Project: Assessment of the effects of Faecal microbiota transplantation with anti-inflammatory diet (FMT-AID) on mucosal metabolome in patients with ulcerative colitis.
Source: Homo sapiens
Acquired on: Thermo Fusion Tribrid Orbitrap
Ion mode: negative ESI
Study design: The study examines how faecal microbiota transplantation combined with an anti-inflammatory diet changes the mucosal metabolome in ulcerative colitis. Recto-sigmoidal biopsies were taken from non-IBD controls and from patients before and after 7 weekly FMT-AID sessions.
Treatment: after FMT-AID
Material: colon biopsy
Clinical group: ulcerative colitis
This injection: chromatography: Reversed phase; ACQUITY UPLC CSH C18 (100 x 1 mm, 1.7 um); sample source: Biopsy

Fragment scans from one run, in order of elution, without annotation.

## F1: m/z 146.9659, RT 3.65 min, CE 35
n	mz	RA
1	61.9880	1000
2	89.0238	93
3	100.9254	64
4	100.9328	63
5	102.9316	312
6	102.9374	110

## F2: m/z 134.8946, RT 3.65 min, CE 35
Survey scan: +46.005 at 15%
n	mz	RA
1	75.0083	82
2	89.0239	150
3	92.0250	409
4	99.9254	298
5	134.8941	1000

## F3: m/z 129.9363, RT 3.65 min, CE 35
n	mz	RA
1	51.9435	140
2	61.9880	1000
3	68.0173	153
4	78.9516	165
5	88.0400	414

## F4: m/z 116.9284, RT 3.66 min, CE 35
n	mz	RA
1	99.9254	1000
2	116.9280	954

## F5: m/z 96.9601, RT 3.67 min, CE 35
n	mz	RA
1	78.9587	384
2	79.9570	391
3	96.9597	1000

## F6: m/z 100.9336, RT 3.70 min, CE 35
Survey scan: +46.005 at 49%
n	mz	RA
1	66.3305	875
2	68.4420	922
3	68.6596	864
4	69.1611	976
5	69.1859	838
6	73.7876	812
7	86.8449	973
8	91.9610	857
9	100.9333	1000

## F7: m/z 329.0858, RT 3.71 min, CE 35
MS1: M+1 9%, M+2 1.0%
n	mz	RA
1	61.9880	1000
2	102.9331	576
3	146.9229	348
4	192.9279	66
5	228.8649	47
6	282.8521	74

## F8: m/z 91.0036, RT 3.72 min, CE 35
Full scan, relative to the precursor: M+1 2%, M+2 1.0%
n	mz	RA
1	50.4362	1000
2	50.8741	869
3	64.0716	769
4	84.5459	843

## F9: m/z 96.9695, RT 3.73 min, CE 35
n	mz	RA
1	78.9587	950
2	79.9570	1000

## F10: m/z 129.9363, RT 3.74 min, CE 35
n	mz	RA
1	58.9560	108
2	61.9879	1000
3	62.0701	91
4	81.0682	106
5	88.0398	396
6	107.1451	95
7	126.0419	92

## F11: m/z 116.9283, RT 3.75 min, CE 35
n	mz	RA
1	99.9254	1000
2	100.9255	22
3	116.9281	905

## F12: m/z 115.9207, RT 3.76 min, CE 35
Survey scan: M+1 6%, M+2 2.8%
n	mz	RA
1	59.9306	21
2	83.9305	23
3	98.0243	40
4	99.9254	1000
5	115.9203	859

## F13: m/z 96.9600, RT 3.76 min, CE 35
n	mz	RA
1	78.9587	346
2	79.9570	367
3	96.9597	1000

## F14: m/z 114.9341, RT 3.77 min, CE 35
n	mz	RA
1	57.0763	56
2	97.9310	1000
3	112.9586	65
4	114.9337	871

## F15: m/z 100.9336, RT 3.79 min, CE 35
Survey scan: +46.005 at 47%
n	mz	RA
1	52.3661	935
2	55.0459	1000
3	76.1466	898
4	77.3069	923
5	91.9648	918

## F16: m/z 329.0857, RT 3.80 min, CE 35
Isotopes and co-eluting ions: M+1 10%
n	mz	RA
1	61.9880	1000
2	80.0512	108
3	86.9494	126
4	95.9972	97
5	102.9332	908
6	130.9391	185
7	146.9229	530
8	191.8049	97
9	192.9279	192
10	258.3184	114

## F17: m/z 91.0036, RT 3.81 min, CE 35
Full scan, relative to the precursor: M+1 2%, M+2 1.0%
n	mz	RA
1	52.7670	993
2	66.0138	936
3	66.0723	914
4	66.2963	919
5	81.5931	1000

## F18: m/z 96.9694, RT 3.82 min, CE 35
n	mz	RA
1	78.9587	1000
2	79.9570	955

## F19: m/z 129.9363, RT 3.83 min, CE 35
n	mz	RA
1	58.0050	91
2	61.9880	1000
3	66.0437	112
4	72.8798	101
5	88.0400	254

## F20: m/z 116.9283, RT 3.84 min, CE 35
n	mz	RA
1	99.9254	1000
2	116.9280	958

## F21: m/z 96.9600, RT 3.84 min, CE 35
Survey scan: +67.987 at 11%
n	mz	RA
1	78.9587	366
2	79.9570	349
3	96.9597	1000

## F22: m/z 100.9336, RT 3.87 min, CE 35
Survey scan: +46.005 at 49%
n	mz	RA
1	61.4668	760
2	62.5230	930
3	67.4660	796
4	70.7812	782
5	71.1759	818
6	73.3804	819
7	82.6230	898
8	82.6954	876
9	89.2083	855
10	89.6005	1000

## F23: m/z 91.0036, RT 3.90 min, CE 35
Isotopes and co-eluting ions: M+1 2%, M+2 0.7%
n	mz	RA
1	50.3473	990
2	50.5971	876
3	59.7766	1000
4	67.0396	908
5	67.0434	978
6	78.4751	800
7	80.5784	884
8	88.6643	847

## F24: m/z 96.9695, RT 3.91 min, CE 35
n	mz	RA
1	78.9586	885
2	79.9570	1000

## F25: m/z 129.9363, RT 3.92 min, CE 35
n	mz	RA
1	59.1310	171
2	61.6283	182
3	61.9880	1000
4	81.5350	195
5	88.0399	674
6	93.6630	167
7	114.5297	186
8	117.4669	202
9	124.9115	178

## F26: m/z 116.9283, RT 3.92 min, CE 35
n	mz	RA
1	99.9254	1000
2	100.9255	21
3	116.9281	921

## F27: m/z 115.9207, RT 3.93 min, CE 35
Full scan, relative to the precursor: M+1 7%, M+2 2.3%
n	mz	RA
1	83.9304	22
2	98.0245	41
3	99.9254	1000
4	115.9203	950

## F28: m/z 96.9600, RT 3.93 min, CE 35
n	mz	RA
1	78.9587	382
2	79.9570	390
3	96.9597	1000

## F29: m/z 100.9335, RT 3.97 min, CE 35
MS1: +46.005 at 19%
n	mz	RA
1	52.4204	891
2	59.3343	900
3	77.3761	989
4	88.5552	1000
5	95.4827	934

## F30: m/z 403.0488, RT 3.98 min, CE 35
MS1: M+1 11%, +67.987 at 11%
n	mz	RA
1	135.0307	454
2	267.0729	1000
3	335.0601	248
4	356.9689	33

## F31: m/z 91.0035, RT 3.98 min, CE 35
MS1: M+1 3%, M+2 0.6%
n	mz	RA
1	66.6702	773
2	68.7747	1000
3	70.5272	838
4	75.2305	901
5	84.1556	903
6	88.6603	968

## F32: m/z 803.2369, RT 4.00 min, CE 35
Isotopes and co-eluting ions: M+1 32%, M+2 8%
n	mz	RA
1	135.0307	254
2	267.0730	1000

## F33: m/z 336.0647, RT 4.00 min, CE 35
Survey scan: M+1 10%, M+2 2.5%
n	mz	RA
1	135.0307	780
2	136.0277	165
3	136.0339	576
4	243.8792	99
5	261.8900	109
6	267.0730	100
7	268.0766	1000
8	289.8843	23

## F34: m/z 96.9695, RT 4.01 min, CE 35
n	mz	RA
1	78.9586	1000
2	79.9570	961

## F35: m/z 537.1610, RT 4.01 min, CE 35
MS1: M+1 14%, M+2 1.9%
n	mz	RA
1	135.0307	777
2	136.0278	54
3	136.0340	233
4	137.0352	43
5	267.0730	1000
6	268.0765	734
7	269.0779	845

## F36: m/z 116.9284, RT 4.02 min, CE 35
n	mz	RA
1	99.9254	1000
2	116.9281	956

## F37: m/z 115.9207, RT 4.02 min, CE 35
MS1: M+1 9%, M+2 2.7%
n	mz	RA
1	83.9306	20
2	98.0243	36
3	99.9254	1000
4	115.9203	893

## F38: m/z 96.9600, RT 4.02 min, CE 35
n	mz	RA
1	78.9587	375
2	79.9570	421
3	96.9597	1000

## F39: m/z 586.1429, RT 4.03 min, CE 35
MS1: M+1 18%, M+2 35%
n	mz	RA
1	135.0309	44
2	150.0416	348
3	267.0729	229
4	282.0838	1000
5	303.0496	25
6	318.0604	244

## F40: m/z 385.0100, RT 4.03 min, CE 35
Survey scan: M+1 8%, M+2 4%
n	mz	RA
1	99.9254	43
2	116.9281	1000

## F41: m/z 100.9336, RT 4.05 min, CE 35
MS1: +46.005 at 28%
n	mz	RA
1	58.9546	860
2	68.8982	799
3	82.0768	1000

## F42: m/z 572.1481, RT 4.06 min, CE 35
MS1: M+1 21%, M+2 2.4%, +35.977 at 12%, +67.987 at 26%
n	mz	RA
1	135.0308	504
2	150.0416	395
3	267.0729	1000
4	268.0766	204
5	282.0838	344
6	304.0672	24
7	440.1036	24
8	572.1459	571

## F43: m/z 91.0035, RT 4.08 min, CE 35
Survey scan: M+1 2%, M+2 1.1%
n	mz	RA
1	50.2146	988
2	52.6898	835
3	58.1064	773
4	60.7687	847
5	64.1096	817
6	65.0668	820
7	71.2874	970
8	73.2613	1000
9	75.5008	859
10	75.7892	920

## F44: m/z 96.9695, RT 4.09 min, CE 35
n	mz	RA
1	78.9587	916
2	79.9570	1000

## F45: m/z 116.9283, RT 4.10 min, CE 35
n	mz	RA
1	99.9254	1000
2	100.9257	22
3	116.9281	981

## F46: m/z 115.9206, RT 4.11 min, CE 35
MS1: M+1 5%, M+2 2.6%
n	mz	RA
1	83.9304	24
2	98.0243	36
3	99.9254	1000
4	115.9203	891

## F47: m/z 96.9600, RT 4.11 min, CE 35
n	mz	RA
1	78.9587	377
2	79.9570	377
3	96.9597	1000

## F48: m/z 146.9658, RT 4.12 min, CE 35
n	mz	RA
1	50.0456	45
2	51.8959	58
3	61.9358	51
4	61.9880	1000
5	84.8793	52
6	102.9315	361
7	102.9373	119
8	107.9867	54
9	146.9652	86

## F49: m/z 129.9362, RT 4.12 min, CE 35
n	mz	RA
1	61.9880	1000
2	73.0370	109
3	88.0400	180
4	97.8891	120
5	103.0956	93
6	103.8680	99
7	106.8854	107

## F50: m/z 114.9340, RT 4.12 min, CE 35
n	mz	RA
1	52.3562	69
2	55.2116	64
3	63.9212	66
4	75.2874	63
5	82.2962	54
6	84.7136	62
7	97.9309	1000
8	114.9336	935

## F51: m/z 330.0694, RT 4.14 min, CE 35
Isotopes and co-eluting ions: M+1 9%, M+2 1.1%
n	mz	RA
1	61.9880	1000
2	88.9965	56
3	99.9253	101
4	135.0305	111
5	155.8601	112
6	173.8704	373
7	191.8813	64
8	219.8443	108
9	267.0726	110
10	283.8558	64

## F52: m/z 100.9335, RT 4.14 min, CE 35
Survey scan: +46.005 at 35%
n	mz	RA
1	55.3480	861
2	58.7056	811
3	72.1561	1000
4	75.0286	776
5	85.9385	819
6	91.3489	900

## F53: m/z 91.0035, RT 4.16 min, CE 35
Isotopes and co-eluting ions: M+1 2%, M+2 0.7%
n	mz	RA
1	52.8107	873
2	54.3393	891
3	54.9412	999
4	77.8830	988
5	80.3432	1000

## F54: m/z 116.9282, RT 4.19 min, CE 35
n	mz	RA
1	99.9254	1000
2	100.9256	21
3	116.9281	926

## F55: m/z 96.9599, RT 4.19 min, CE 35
n	mz	RA
1	78.9586	374
2	79.9570	384
3	96.9597	1000

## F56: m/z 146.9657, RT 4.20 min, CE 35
n	mz	RA
1	56.9166	47
2	61.9879	1000
3	89.0240	70
4	100.9252	85
5	100.9331	102
6	102.0592	47
7	102.9316	532

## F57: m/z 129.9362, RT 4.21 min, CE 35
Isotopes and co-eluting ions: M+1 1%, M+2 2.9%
n	mz	RA
1	50.4929	90
2	51.6504	101
3	52.2722	97
4	54.9183	104
5	61.9879	1000
6	63.6793	116
7	88.0399	411
8	114.2948	109
9	124.7267	87

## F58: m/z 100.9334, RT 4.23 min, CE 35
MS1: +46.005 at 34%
n	mz	RA
1	61.0760	1000

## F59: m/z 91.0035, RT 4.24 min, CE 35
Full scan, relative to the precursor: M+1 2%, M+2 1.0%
n	mz	RA
1	50.2259	1000
2	57.9492	879
3	63.3653	830
4	70.5494	823
5	79.6526	830

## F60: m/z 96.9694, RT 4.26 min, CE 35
n	mz	RA
1	78.9586	968
2	79.9570	1000

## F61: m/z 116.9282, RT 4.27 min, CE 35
n	mz	RA
1	73.0290	67
2	99.9254	1000
3	100.9254	38
4	116.9281	805

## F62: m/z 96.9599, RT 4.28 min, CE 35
n	mz	RA
1	78.9587	400
2	79.9570	409
3	96.9597	1000

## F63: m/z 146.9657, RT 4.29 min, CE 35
n	mz	RA
1	61.9880	1000
2	89.0240	49
3	100.9255	54
4	100.9331	63
5	102.9317	334
6	102.9483	66
7	111.9153	43
8	124.0431	47
9	124.1061	42

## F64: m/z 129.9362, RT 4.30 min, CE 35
n	mz	RA
1	61.9880	1000
2	88.0399	808
3	93.0196	199

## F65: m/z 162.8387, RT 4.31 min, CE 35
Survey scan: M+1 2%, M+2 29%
n	mz	RA
1	78.9745	230
2	83.0528	217
3	91.1275	203
4	101.9238	199
5	159.1432	200
6	162.8383	1000

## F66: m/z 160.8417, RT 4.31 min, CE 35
n	mz	RA
1	65.9727	50
2	80.0093	52
3	99.9252	147
4	116.9281	1000
5	132.9801	54
6	140.0591	60
7	142.9241	136
8	160.8416	482

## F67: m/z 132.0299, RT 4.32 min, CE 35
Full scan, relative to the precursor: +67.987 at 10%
n	mz	RA
1	68.9092	347
2	88.0400	743
3	89.8635	374
4	99.9253	1000
5	101.9332	989

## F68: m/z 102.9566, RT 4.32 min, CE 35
n	mz	RA
1	51.3683	836
2	57.4440	790
3	57.4727	875
4	60.6072	854
5	72.2856	803
6	76.4874	1000
7	78.9328	883
8	81.5053	949
9	95.3440	948
10	101.4450	884

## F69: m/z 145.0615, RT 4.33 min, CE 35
n	mz	RA
1	83.9304	24
2	99.9254	92
3	100.9332	1000
4	115.9202	41
5	116.9281	31
6	127.0510	24

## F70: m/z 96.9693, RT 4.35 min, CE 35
n	mz	RA
1	78.9587	1000
2	79.9570	463

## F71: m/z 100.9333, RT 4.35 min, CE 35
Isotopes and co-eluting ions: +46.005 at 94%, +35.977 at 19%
n	mz	RA
1	53.1084	880
2	55.0973	758
3	60.8710	782
4	67.6270	868
5	79.6552	893
6	80.8762	900
7	92.4756	1000

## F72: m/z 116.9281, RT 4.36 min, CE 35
n	mz	RA
1	73.0290	51
2	99.9254	1000
3	100.9256	24
4	116.9281	923

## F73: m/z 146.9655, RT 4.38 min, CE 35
n	mz	RA
1	55.9472	101
2	61.9879	1000
3	102.9313	273
4	109.9532	131

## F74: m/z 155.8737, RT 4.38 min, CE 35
n	mz	RA
1	50.9866	247
2	71.0116	262
3	94.1099	271
4	95.8943	287
5	105.9005	275
6	136.0483	277
7	155.8734	1000

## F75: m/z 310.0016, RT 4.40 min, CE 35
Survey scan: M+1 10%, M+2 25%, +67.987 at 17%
n	mz	RA
1	81.9380	74
2	101.9403	76
3	126.9356	125
4	127.9435	266
5	128.9515	154
6	149.0050	95
7	171.9331	105
8	220.0060	1000
9	263.9960	536
10	282.0067	129

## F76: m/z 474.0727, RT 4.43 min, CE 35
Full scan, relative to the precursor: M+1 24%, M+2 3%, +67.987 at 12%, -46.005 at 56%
n	mz	RA
1	101.9405	50
2	126.9357	111
3	145.9302	68
4	175.0085	64
5	216.9826	49
6	218.9983	437
7	221.0138	196
8	237.0089	102
9	265.0037	1000
10	382.0611	61

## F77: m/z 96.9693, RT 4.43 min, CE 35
n	mz	RA
1	68.9781	26
2	78.9586	1000
3	79.9570	688

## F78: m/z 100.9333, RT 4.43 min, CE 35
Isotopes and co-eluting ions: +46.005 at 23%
n	mz	RA
1	57.8963	1000
2	76.0992	865
3	77.9874	905

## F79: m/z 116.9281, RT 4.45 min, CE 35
n	mz	RA
1	73.0289	35
2	99.9254	1000
3	100.9253	21
4	116.9280	904

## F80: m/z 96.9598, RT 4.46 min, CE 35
n	mz	RA
1	72.0594	14
2	78.9587	529
3	79.9570	365
4	96.9597	1000

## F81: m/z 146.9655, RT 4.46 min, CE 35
n	mz	RA
1	61.0501	72
2	61.9880	1000
3	64.0556	72
4	88.9850	85
5	102.9315	168

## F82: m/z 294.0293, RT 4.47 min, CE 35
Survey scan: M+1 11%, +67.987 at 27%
n	mz	RA
1	72.0086	146
2	93.8570	81
3	124.0068	408
4	127.9661	790
5	147.0446	583
6	164.0711	889
7	173.9716	965
8	294.0287	1000

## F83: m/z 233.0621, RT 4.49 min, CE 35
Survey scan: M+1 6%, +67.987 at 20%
n	mz	RA
1	61.0660	147
2	69.0502	122
3	96.9596	552
4	96.9690	528
5	148.0480	489
6	155.0423	133
7	165.0745	1000
8	207.7945	129

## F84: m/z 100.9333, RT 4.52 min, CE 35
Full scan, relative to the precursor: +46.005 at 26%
n	mz	RA
1	55.9369	1000
2	60.0021	913
3	68.0659	983
4	72.9366	889

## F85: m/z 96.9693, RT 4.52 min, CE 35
n	mz	RA
1	78.9586	1000
2	79.9569	857
3	95.1196	24

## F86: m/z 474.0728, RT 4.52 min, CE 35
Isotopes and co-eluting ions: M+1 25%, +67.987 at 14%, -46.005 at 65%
n	mz	RA
1	96.9596	187
2	114.0601	102
3	129.8946	133
4	218.9983	421
5	221.0133	254
6	251.0653	110
7	265.0036	1000
8	307.0508	107
9	408.3477	113

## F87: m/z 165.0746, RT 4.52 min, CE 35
n	mz	RA
1	78.9587	306
2	92.1041	29
3	96.9597	1000
4	96.9692	305
5	102.0262	27
6	111.9259	32
7	136.9314	75
8	137.1485	30
9	148.0481	69

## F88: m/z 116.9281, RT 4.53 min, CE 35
n	mz	RA
1	73.0290	38
2	99.9254	1000
3	100.9255	27
4	116.9281	882

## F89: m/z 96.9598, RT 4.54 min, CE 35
n	mz	RA
1	54.9147	12
2	78.9587	501
3	79.9570	380
4	96.9597	1000

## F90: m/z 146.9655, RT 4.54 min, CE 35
n	mz	RA
1	56.0338	77
2	61.9880	1000
3	102.9314	242
4	102.9373	83

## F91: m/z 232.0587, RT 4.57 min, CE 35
n	mz	RA
1	97.9462	72
2	98.9540	82
3	101.9411	77
4	114.9489	65
5	129.9358	159
6	147.0448	355
7	157.9310	77
8	164.0712	1000
9	175.9411	110
10	186.9333	71

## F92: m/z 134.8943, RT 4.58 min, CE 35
n	mz	RA
1	92.0252	542
2	99.9254	282
3	134.8941	1000

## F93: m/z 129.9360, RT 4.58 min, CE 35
n	mz	RA
1	50.8327	272
2	55.1058	218
3	57.5730	212
4	61.9878	1000
5	74.4204	216
6	76.7117	218
7	77.6370	229
8	88.0399	488
9	99.4406	251
10	115.1606	236

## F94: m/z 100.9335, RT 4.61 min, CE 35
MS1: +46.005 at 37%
n	mz	RA
1	66.2543	936
2	67.1309	945
3	80.3502	992
4	85.3176	986
5	85.8669	1000
6	91.0196	908

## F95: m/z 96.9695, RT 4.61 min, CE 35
n	mz	RA
1	74.8998	30
2	78.9586	1000
3	79.9570	890

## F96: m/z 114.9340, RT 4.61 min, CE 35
n	mz	RA
1	57.7690	184
2	58.8522	191
3	73.9361	193
4	97.9309	1000
5	114.9337	898

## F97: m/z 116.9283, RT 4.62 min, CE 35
n	mz	RA
1	73.0290	23
2	99.9254	1000
3	100.9253	23
4	116.9281	854

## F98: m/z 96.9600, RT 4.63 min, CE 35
n	mz	RA
1	59.0174	10
2	78.9587	405
3	79.9570	320
4	96.9597	1000

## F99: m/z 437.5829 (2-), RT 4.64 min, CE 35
n	mz	RA
1	78.9586	106
2	110.0355	161
3	134.0467	1000
4	173.4649	504
5	173.4742	120
6	211.0005	101
7	289.8686	166
8	316.0381	118
9	369.0210	105
10	437.5811	302

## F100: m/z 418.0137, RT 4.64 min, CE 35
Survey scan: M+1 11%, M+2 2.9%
n	mz	RA
1	66.9419	201
2	72.1033	214
3	87.0084	1000
4	96.9595	426
5	116.9283	191
